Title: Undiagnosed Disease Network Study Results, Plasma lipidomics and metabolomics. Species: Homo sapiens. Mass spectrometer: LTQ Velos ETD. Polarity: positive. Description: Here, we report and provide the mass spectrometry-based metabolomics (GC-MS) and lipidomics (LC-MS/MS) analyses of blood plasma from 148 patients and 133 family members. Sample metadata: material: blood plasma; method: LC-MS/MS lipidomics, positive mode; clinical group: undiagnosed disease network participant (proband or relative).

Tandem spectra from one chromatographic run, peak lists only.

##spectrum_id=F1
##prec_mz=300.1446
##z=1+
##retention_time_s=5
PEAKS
195.1940 = 137, 205.0610 = 103, 214.9666 = 72, 239.9971 = 115, 241.0548 = 100, 246.2136 = 84
265.2715 = 98, 282.2831 = 999, 283.1558 = 448, 291.8632 = 99

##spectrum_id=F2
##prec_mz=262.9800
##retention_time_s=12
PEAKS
104.9410 = 288, 132.0884 = 999, 149.1125 = 47, 164.9475 = 44, 181.0285 = 43, 217.2190 = 55
220.9835 = 38, 235.2805 = 37, 245.2967 = 434, 246.3074 = 38

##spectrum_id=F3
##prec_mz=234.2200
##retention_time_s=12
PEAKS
128.9534 = 237, 234.2215 = 999

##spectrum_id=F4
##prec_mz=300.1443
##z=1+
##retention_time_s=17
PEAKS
114.0944 = 102, 172.1132 = 109, 175.1451 = 109, 198.1791 = 117, 210.2675 = 137, 257.0247 = 151
264.2653 = 167, 265.1693 = 143, 282.2280 = 999, 283.1956 = 889

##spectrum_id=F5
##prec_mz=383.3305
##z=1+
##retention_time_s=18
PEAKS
157.1394 = 80, 205.2052 = 60, 247.2214 = 93, 267.2497 = 73, 301.0833 = 101, 323.0263 = 160
324.1158 = 75, 347.1578 = 74, 365.2487 = 999, 366.1227 = 72

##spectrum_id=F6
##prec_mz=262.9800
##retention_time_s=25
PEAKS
105.1244 = 177, 129.0402 = 31, 132.1020 = 999, 132.9019 = 35, 179.1327 = 41, 181.1924 = 89
191.2391 = 42, 203.1274 = 47, 217.0961 = 42

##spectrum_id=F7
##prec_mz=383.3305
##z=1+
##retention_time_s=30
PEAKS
95.1208 = 62, 177.1689 = 81, 229.2029 = 66, 253.3080 = 125, 301.1938 = 87, 303.3208 = 76
323.1617 = 218, 339.1833 = 85, 365.3039 = 999, 366.4043 = 106

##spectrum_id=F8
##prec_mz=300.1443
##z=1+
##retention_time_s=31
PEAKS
164.9502 = 173, 205.1396 = 93, 214.9116 = 132, 222.1959 = 156, 226.2198 = 146, 240.0939 = 118
240.8163 = 142, 265.1251 = 122, 282.1732 = 999, 283.2646 = 579

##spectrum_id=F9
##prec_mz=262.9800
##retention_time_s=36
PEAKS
105.0806 = 411, 107.1400 = 95, 136.1219 = 85, 164.9041 = 237, 181.1334 = 108, 203.2607 = 94
204.1710 = 110, 205.1978 = 110, 221.1063 = 97, 245.2802 = 999

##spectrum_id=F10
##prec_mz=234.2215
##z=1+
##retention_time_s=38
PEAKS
128.9534 = 229, 164.1431 = 7, 234.2216 = 999

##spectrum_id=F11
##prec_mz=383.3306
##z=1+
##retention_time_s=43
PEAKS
163.1698 = 76, 199.1711 = 80, 239.2350 = 125, 272.2390 = 79, 285.3055 = 137, 323.1080 = 277
325.3000 = 77, 347.1960 = 78, 365.4025 = 999, 366.2546 = 159

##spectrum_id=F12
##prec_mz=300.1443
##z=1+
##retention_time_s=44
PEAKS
146.1538 = 247, 157.0077 = 207, 215.0133 = 296, 223.0280 = 185, 240.1334 = 495, 241.1952 = 268
246.9814 = 251, 276.9408 = 329, 282.2925 = 999, 283.2012 = 761

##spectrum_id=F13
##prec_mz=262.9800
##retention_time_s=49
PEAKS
105.0387 = 378, 132.1251 = 999, 165.1454 = 52, 179.2230 = 74, 181.1284 = 44, 189.2365 = 78
217.2454 = 83, 221.0490 = 86, 224.9372 = 49, 246.1866 = 67

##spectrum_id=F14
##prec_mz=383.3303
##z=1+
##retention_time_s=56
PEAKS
157.1730 = 172, 163.1232 = 121, 253.2435 = 158, 271.2673 = 113, 298.0256 = 172, 323.1601 = 106
325.2085 = 149, 338.8890 = 107, 365.2603 = 999, 366.2416 = 168

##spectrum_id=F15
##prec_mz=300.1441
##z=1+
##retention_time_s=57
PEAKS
114.1020 = 74, 168.1467 = 70, 186.2099 = 49, 240.2292 = 83, 240.9349 = 111, 242.2855 = 222
254.2534 = 42, 259.0594 = 78, 282.1062 = 514, 283.2028 = 999

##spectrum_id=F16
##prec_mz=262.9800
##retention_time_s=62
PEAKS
105.0235 = 269, 109.1300 = 88, 128.9725 = 49, 132.0988 = 999, 135.1537 = 48, 203.1658 = 90
205.2368 = 92, 217.2092 = 155, 227.1537 = 55, 245.2401 = 604

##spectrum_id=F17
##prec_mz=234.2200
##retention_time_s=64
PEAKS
128.9535 = 249, 234.2216 = 999

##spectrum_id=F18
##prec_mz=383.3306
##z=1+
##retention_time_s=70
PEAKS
123.0868 = 111, 197.1494 = 137, 299.1278 = 129, 301.0723 = 100, 323.2812 = 177, 324.2694 = 168
325.2739 = 117, 339.1324 = 176, 365.3360 = 999, 366.4140 = 182

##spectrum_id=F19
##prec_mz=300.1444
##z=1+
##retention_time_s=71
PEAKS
156.0415 = 94, 168.1594 = 144, 179.0602 = 88, 198.1333 = 102, 203.2198 = 100, 240.2773 = 131
241.0307 = 209, 264.1976 = 219, 282.2202 = 999, 283.2744 = 944

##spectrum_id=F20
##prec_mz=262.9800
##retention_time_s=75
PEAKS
105.0169 = 398, 128.8775 = 80, 132.1489 = 999, 137.1101 = 37, 181.0009 = 88, 200.9559 = 50
204.9566 = 67, 217.2243 = 75, 220.9156 = 61, 245.2133 = 388

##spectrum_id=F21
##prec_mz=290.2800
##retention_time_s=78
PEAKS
129.1167 = 143, 153.1252 = 181, 181.1127 = 98, 205.1570 = 117, 227.0453 = 120, 246.9763 = 106
248.0045 = 81, 249.0691 = 206, 272.2737 = 206, 273.1006 = 999

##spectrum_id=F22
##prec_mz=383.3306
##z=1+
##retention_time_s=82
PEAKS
123.0837 = 76, 163.1241 = 126, 257.2175 = 102, 299.1619 = 108, 301.0446 = 156, 302.0368 = 67
324.8104 = 145, 327.2241 = 75, 365.2715 = 999, 366.3849 = 124

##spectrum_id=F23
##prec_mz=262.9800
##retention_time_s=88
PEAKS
104.9456 = 218, 128.9920 = 54, 132.0819 = 999, 161.1462 = 57, 165.0871 = 104, 175.0698 = 36
180.9946 = 76, 225.1656 = 52, 240.0712 = 34, 245.2950 = 509

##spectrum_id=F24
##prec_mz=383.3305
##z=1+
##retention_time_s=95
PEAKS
213.2482 = 97, 271.2643 = 127, 285.2446 = 98, 299.1349 = 96, 301.1713 = 209, 309.3560 = 92
323.0124 = 107, 325.1935 = 121, 365.2832 = 999, 366.4460 = 145

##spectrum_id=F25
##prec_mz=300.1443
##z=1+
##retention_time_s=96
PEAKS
199.1824 = 162, 215.0135 = 122, 216.1668 = 134, 229.0502 = 204, 238.2518 = 165, 240.2979 = 179
241.0425 = 200, 254.2627 = 151, 283.2994 = 999, 291.1810 = 136

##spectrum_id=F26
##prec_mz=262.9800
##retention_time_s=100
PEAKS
104.9683 = 276, 109.1417 = 101, 128.9852 = 74, 132.0722 = 999, 164.9224 = 74, 175.2035 = 54
221.1339 = 81, 223.0152 = 71, 236.2189 = 40, 245.2568 = 380

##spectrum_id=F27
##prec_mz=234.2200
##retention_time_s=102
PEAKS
128.9535 = 270, 234.2216 = 999

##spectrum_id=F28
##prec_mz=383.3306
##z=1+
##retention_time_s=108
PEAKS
157.0454 = 130, 163.2112 = 126, 175.1437 = 116, 253.1249 = 168, 285.1465 = 114, 295.3317 = 151
300.9013 = 126, 322.9785 = 133, 365.2803 = 999, 366.3782 = 127

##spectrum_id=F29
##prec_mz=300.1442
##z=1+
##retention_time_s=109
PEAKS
197.1702 = 125, 199.1030 = 103, 212.2689 = 165, 225.1826 = 213, 240.1791 = 289, 241.1946 = 450
242.2293 = 392, 255.1138 = 126, 257.0699 = 125, 283.1822 = 999

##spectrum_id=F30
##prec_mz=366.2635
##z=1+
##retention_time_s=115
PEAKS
207.2331 = 126, 279.1388 = 259, 280.9146 = 275, 305.9349 = 139, 307.2593 = 151, 310.3198 = 100
324.1552 = 105, 331.3061 = 522, 348.1747 = 457, 349.2712 = 999

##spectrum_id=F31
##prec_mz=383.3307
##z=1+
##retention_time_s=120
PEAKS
157.1226 = 125, 173.1219 = 98, 175.1275 = 92, 225.0393 = 104, 247.2038 = 176, 300.8719 = 168
323.6793 = 106, 325.1158 = 123, 347.0609 = 95, 365.1835 = 999

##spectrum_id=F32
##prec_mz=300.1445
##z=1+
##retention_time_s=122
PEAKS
168.0771 = 180, 240.1649 = 215, 240.9303 = 146, 255.1195 = 117, 256.1011 = 174, 259.0132 = 350
273.0120 = 138, 282.2479 = 929, 283.1107 = 999, 283.9155 = 100

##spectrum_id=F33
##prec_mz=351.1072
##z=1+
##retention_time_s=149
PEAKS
164.1385 = 170, 172.1535 = 152, 210.0355 = 968, 211.0364 = 999, 218.1706 = 167, 254.1460 = 262
277.1804 = 158, 309.2627 = 245, 319.1110 = 218, 333.2845 = 599

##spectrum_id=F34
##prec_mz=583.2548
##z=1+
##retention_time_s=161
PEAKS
295.0367 = 49, 296.1017 = 87, 297.0759 = 999, 299.0679 = 103, 539.2829 = 63, 565.2308 = 85
566.2205 = 103

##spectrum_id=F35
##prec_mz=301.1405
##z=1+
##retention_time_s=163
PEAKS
128.9536 = 160, 241.0969 = 120, 245.0775 = 107, 255.1129 = 999, 256.1170 = 54, 272.1486 = 60
283.1075 = 163

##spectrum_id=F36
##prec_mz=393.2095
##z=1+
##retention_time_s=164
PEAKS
229.2204 = 48, 311.0983 = 97, 333.1289 = 39, 337.0810 = 52, 361.1605 = 73, 375.3580 = 139
376.2242 = 39, 384.3512 = 999, 385.1821 = 41

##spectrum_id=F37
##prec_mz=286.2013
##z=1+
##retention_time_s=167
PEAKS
85.0444 = 224, 125.1634 = 49, 204.2186 = 285, 227.1014 = 999, 268.2612 = 36, 269.2006 = 31

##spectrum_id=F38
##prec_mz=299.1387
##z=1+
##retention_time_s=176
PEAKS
199.1599 = 127, 225.2019 = 141, 239.1928 = 189, 243.2257 = 104, 255.2590 = 100, 263.2501 = 222
267.2123 = 131, 271.1974 = 572, 281.2148 = 999, 282.1509 = 208

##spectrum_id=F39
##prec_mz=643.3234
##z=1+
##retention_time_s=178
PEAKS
102.0669 = 109, 133.0858 = 231, 224.1861 = 73, 239.0246 = 62, 299.1383 = 999, 343.1023 = 86
416.1317 = 60, 470.0713 = 62, 524.6807 = 81, 614.5973 = 68

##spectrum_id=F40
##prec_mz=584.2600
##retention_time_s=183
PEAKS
286.1310 = 561, 297.1234 = 263, 298.1272 = 92, 299.1388 = 999, 511.2340 = 50, 525.2487 = 42
569.2399 = 62, 584.2589 = 734

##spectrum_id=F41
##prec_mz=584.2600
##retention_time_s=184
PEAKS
286.0709 = 618, 297.0738 = 239, 298.0949 = 253, 299.0956 = 999, 300.1081 = 213, 511.2800 = 231
517.4041 = 300, 525.2152 = 220, 540.2775 = 226, 567.2459 = 338

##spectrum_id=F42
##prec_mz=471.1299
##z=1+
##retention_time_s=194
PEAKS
389.1832 = 114, 411.2164 = 239, 413.3704 = 125, 427.3192 = 150, 435.4143 = 133, 439.2086 = 168
452.5211 = 214, 453.3340 = 999, 454.4090 = 128, 462.8067 = 330

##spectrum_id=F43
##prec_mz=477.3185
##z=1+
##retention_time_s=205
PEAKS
289.2720 = 125, 345.0993 = 154, 379.2180 = 125, 417.1292 = 181, 419.1764 = 225, 433.3304 = 200
441.3656 = 303, 445.3534 = 247, 459.3716 = 892, 460.3009 = 999

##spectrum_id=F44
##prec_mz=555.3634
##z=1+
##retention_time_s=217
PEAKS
216.1001 = 119, 298.1432 = 470, 341.1902 = 432, 423.2401 = 999, 472.9512 = 305, 493.2178 = 190
495.0339 = 341, 537.4137 = 995, 538.4871 = 180, 546.8765 = 137

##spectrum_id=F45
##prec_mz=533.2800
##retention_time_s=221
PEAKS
128.9535 = 368, 318.7894 = 157, 330.8481 = 157, 357.1533 = 214, 380.4047 = 172, 384.3575 = 174
443.2066 = 999, 497.3586 = 189, 508.5045 = 173, 515.3701 = 438

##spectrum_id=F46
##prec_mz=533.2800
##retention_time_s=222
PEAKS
431.3886 = 95, 451.2095 = 174, 469.3051 = 270, 473.2967 = 131, 475.1530 = 154, 497.4151 = 257
501.3076 = 371, 515.3851 = 999, 516.3882 = 160, 524.8795 = 142

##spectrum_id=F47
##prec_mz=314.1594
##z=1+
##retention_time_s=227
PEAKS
156.9482 = 295, 178.9626 = 94, 182.0629 = 120, 227.2417 = 65, 232.9345 = 219, 255.1577 = 97
255.8885 = 223, 256.9633 = 121, 296.1551 = 87, 314.1569 = 999

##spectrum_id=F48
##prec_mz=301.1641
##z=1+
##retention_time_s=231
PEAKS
113.9460 = 229, 146.0833 = 281, 226.8393 = 262, 240.2324 = 999, 245.0799 = 301, 255.1122 = 993
283.2065 = 325

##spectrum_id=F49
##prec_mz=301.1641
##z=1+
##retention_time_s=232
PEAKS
191.2069 = 98, 209.1648 = 232, 227.2182 = 159, 241.0330 = 379, 243.1816 = 182, 244.9931 = 270
259.2887 = 148, 273.1603 = 145, 283.2013 = 999, 284.1851 = 685

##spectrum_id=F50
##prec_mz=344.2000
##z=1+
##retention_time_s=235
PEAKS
104.9920 = 999, 173.1546 = 179, 237.9111 = 192, 262.8994 = 315, 262.9825 = 555, 276.8524 = 175
284.0792 = 166, 284.1948 = 617, 285.1951 = 819, 328.8400 = 202

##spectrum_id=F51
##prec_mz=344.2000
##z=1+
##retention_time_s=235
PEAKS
85.0327 = 451, 88.1163 = 117, 94.1160 = 152, 263.1524 = 336, 283.7180 = 591, 285.2401 = 999
286.1668 = 574, 309.2936 = 141, 326.3235 = 238, 327.2396 = 654

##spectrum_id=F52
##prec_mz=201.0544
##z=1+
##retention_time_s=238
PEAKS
90.9041 = 44, 114.1194 = 145, 123.0201 = 65, 129.1173 = 53, 144.8305 = 89, 159.1815 = 86
160.0202 = 999, 165.1286 = 57, 173.1365 = 347

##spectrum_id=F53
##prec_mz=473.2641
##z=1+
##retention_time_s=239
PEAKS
119.0851 = 402, 188.0222 = 210, 299.2414 = 190, 357.1473 = 999, 361.1624 = 247, 409.1757 = 705
413.3382 = 255, 417.2233 = 374, 437.3404 = 567, 455.3507 = 821

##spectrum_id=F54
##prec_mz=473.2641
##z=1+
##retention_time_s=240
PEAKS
357.2998 = 67, 409.1328 = 90, 413.2977 = 145, 415.3215 = 107, 417.3663 = 164, 419.3411 = 157
427.5187 = 70, 437.3076 = 622, 454.4011 = 123, 455.3609 = 999

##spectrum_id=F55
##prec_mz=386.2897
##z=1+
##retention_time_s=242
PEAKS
85.0454 = 135, 95.1276 = 113, 109.1086 = 194, 165.1331 = 304, 183.1462 = 643, 189.2055 = 148
207.1428 = 120, 309.2340 = 125, 327.2179 = 999, 368.3047 = 190

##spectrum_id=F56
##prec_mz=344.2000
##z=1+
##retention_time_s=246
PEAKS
102.0914 = 462, 104.9919 = 890, 128.9532 = 569, 157.8878 = 183, 241.2345 = 315, 262.8953 = 202
262.9813 = 473, 270.1657 = 159, 285.2068 = 999, 341.8461 = 186

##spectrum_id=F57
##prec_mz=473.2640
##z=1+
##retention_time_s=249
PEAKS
357.2262 = 283, 413.1112 = 357, 415.0946 = 739, 429.3129 = 199, 431.2386 = 217, 437.3902 = 290
438.7441 = 214, 442.2756 = 198, 455.3445 = 999, 457.3116 = 212

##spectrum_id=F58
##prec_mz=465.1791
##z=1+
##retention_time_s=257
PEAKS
331.1120 = 45, 387.1623 = 602, 408.2505 = 34, 409.1210 = 752, 433.1505 = 999, 447.3013 = 58

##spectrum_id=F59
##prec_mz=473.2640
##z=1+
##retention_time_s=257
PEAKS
314.6852 = 182, 317.7298 = 200, 357.1473 = 999, 392.3724 = 185, 403.2928 = 161, 409.1756 = 571
417.2196 = 277, 422.2177 = 159, 437.3401 = 492, 455.3514 = 415

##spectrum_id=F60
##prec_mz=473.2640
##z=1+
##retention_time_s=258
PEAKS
357.1714 = 265, 391.3168 = 89, 409.4005 = 121, 413.2934 = 178, 415.0816 = 224, 417.2725 = 143
427.3757 = 83, 437.3498 = 599, 454.5074 = 73, 455.3697 = 999
